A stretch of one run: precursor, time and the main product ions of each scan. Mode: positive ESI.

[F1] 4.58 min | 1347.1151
169.1369 32
197.1321 29
325.1904 100
396.2302 89
495.2995 29
509.3195 60
566.3396 47
622.4001 47
679.4241 34
785.4557 27
792.5070 27
862.4924 29
1290.0820 33
1290.4137 30

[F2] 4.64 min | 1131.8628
183.1516 67
185.1669 48
211.1465 62
213.1631 56
310.2173 100
354.1817 50
423.3013 52
426.2418 51
453.2521 47
552.3236 52
572.3398 71
572.8403 51
784.9539 44
862.4919 53

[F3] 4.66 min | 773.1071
150.0595 30
199.1102 29
200.1420 98
227.1068 51
228.1378 35
249.1301 37
326.1765 24
342.1852 36
368.2151 16
455.2700 39
475.2300 41
583.3336 100
584.3368 41
638.3587 37

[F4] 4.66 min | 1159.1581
227.1058 29
326.1770 34
475.2300 100
476.2323 21
583.3333 31
584.3348 13
603.2928 10
638.3622 9
865.4912 11
908.5066 9
1032.6266 12
1057.5581 57
1058.5580 32
1059.5619 13

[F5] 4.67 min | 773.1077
150.0603 39
199.1103 26
200.1419 100
227.1052 60
228.1366 40
249.1307 38
326.1784 24
342.1865 35
455.2712 38
467.2824 22
475.2290 37
583.3329 87
584.3384 40
638.3615 33

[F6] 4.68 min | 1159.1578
227.1054 35
326.1772 33
475.2299 100
476.2338 26
583.3330 30
584.3375 17
603.2907 12
638.3635 11
865.4925 13
1032.6257 10
1033.6331 9
1057.5590 59
1058.5612 31
1059.5629 14

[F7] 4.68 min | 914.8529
199.1107 26
227.1051 72
326.1773 56
340.1673 46
342.1855 29
453.2556 54
455.2738 33
475.2306 100
583.3317 85
584.3345 34
636.3531 28
638.3646 39
653.3703 78
654.3739 30

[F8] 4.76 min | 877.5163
201.1254 52
229.1222 33
298.1438 92
316.1553 99
411.2296 100
412.2372 30
429.2399 88
430.2430 25
449.2859 27
542.3273 55
599.3508 93
600.3543 38
712.4335 60
877.5181 29

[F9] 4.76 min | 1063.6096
183.1478 5
198.1240 8
211.1487 5
226.1219 24
328.1648 6
345.1819 100
346.1821 16
347.1920 5
408.2711 6
436.2656 23
555.3225 8
697.3820 7
780.4368 8
857.0198 5

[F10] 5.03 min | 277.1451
171.0393 4
173.0518 6
183.0384 5
201.0491 100
202.0517 15
219.0600 64
220.0622 6

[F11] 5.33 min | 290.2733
88.0767 8
118.0885 7
242.2509 100
243.2508 12
272.2573 10
290.2724 41

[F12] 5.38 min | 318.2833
203.1452 16
204.1529 3
219.1769 100
220.1799 15

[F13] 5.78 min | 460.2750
107.0858 11
111.0437 4
119.0866 100
120.0916 10
129.0574 10
133.0670 5
135.0823 51
136.0876 4
147.0701 4
281.1374 6
415.2204 8

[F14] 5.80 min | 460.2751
91.0537 2
107.0869 13
117.0694 2
119.0864 100
120.0900 10
129.0564 10
133.0667 2
135.0819 58
136.0850 5
147.0703 4
281.1439 5
415.2140 3

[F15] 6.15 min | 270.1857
147.1030 5
164.1094 7
176.1481 5
226.1227 14
240.1415 36
241.1472 10
270.1876 100

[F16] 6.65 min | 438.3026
142.0277 2
155.0122 7
266.2869 100
267.2913 20
268.2930 3
284.2971 25
285.3006 2
364.2637 6
420.2903 5
438.3018 12

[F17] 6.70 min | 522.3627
104.1071 12
125.0002 8
184.0745 100
185.0778 6
504.3477 5
522.3624 22

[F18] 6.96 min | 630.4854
89.0614 37
99.1200 15
117.0924 21
133.0871 100
134.0894 34
155.1766 18
177.1137 47
199.2073 19
221.1375 17
243.2368 17
287.2589 17
613.4542 32
614.4594 18
630.4897 31

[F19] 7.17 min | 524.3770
86.0971 4
104.1077 18
125.0014 6
184.0746 100
185.0776 5
258.1116 5
341.3073 5
506.3626 6
524.3788 25

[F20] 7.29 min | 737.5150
737.5107 100

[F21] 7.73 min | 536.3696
127.1118 21
201.0838 17
201.1499 100
219.0916 29
237.1023 50
275.1187 51
293.1304 28
301.1848 15
363.2106 28
364.2403 40
364.7408 23
383.2138 17
401.2243 58
527.3265 19

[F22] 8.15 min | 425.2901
365.1074 10
425.2901 100

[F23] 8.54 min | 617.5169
248.9830 3
331.9570 7
351.9620 8
393.9722 10
395.9659 4
413.9815 9
415.9740 8
455.9886 14
457.9826 3
475.9982 17
477.9902 28
540.0087 78
558.0199 27
617.5161 100

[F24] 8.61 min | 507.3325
95.0867 4
127.1107 10
181.0844 22
327.2541 12
328.2577 6
341.2402 8
349.2324 6
363.2121 16
365.1076 5
365.2361 5
507.3333 100

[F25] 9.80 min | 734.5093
127.1115 20
128.1137 3
327.2536 100
328.2572 24
329.2636 3
419.1964 2

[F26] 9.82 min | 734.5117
127.1122 19
128.1153 3
327.2537 100
328.2582 20
329.2590 3
419.1961 3

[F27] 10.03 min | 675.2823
127.1111 5
184.0737 7
313.2374 3
327.2528 7
341.2698 15
342.2700 4
349.2383 7
363.2545 7
507.2695 2
507.3677 100
508.3722 29
509.3710 4
575.5085 3

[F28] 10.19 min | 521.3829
109.1015 8
127.1115 16
155.1450 13
194.0075 18
327.2571 27
328.2658 5
349.2353 12
355.2845 45
356.2875 15
377.2679 21
378.2684 9
521.3834 100

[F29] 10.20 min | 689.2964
127.1071 5
327.2545 11
328.2535 4
349.2357 4
355.2855 18
356.2862 5
377.2703 8
378.2721 4
521.2776 3
521.3826 100
522.3394 5
522.3884 31
523.3876 6

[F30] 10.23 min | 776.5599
127.1104 11
128.1140 5
155.1423 7
327.2550 45
328.2552 13
355.2184 4
355.2859 100
356.2910 19

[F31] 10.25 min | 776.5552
127.1116 15
128.1106 3
155.1159 3
155.1418 8
327.2525 44
328.2600 17
355.2858 100
356.2903 24
357.2885 4
573.3358 3
575.3286 3

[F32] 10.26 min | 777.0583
127.1109 21
155.1423 10
327.2038 2
327.2539 58
328.2566 11
355.2861 100
356.2883 27
357.2890 5
447.2283 2

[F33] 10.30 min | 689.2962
155.1449 4
190.9026 4
327.2542 11
328.2585 4
355.2868 12
377.2659 11
521.2268 4
521.3835 100
522.3827 29
523.3901 7
604.4230 6
604.9152 6

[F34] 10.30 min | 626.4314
394.9740 2
477.9926 2
478.9881 3
540.0114 3
541.0108 9
542.0074 3
559.0219 3
622.0312 5
623.0336 100
624.0354 28
626.4296 12

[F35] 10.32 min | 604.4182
604.4194 100

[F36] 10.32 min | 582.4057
133.0842 2
521.3856 3
582.4044 100

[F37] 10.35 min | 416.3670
123.0785 2
150.0689 25
151.0752 100
152.0817 14
164.0807 2
165.0856 2
177.0902 5
191.1072 13
192.1093 4
416.3655 26

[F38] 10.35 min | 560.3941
365.1076 4
560.3915 100

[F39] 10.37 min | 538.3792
203.0541 9
262.2522 26
263.2556 4
280.2632 6
282.2792 3
336.8048 5
363.7890 3
426.8049 4
471.8057 3
538.3776 100

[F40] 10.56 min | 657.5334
365.1095 4
657.5322 100

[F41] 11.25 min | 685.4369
685.4383 100

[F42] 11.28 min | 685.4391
671.1193 2
685.4390 100

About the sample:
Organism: Homo sapiens
Acquired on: maXis
Study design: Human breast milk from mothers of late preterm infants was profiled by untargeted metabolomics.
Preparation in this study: Milk extracted with ethanol; C18 reversed-phase UPLC on a Bruker maXis Impact, positive mode LC-MS/MS.
Run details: material: breast milk; clinical group: healthy; extract: ethanol; method: C18 RP-UPLC, positive mode, Bruker maXis Impact
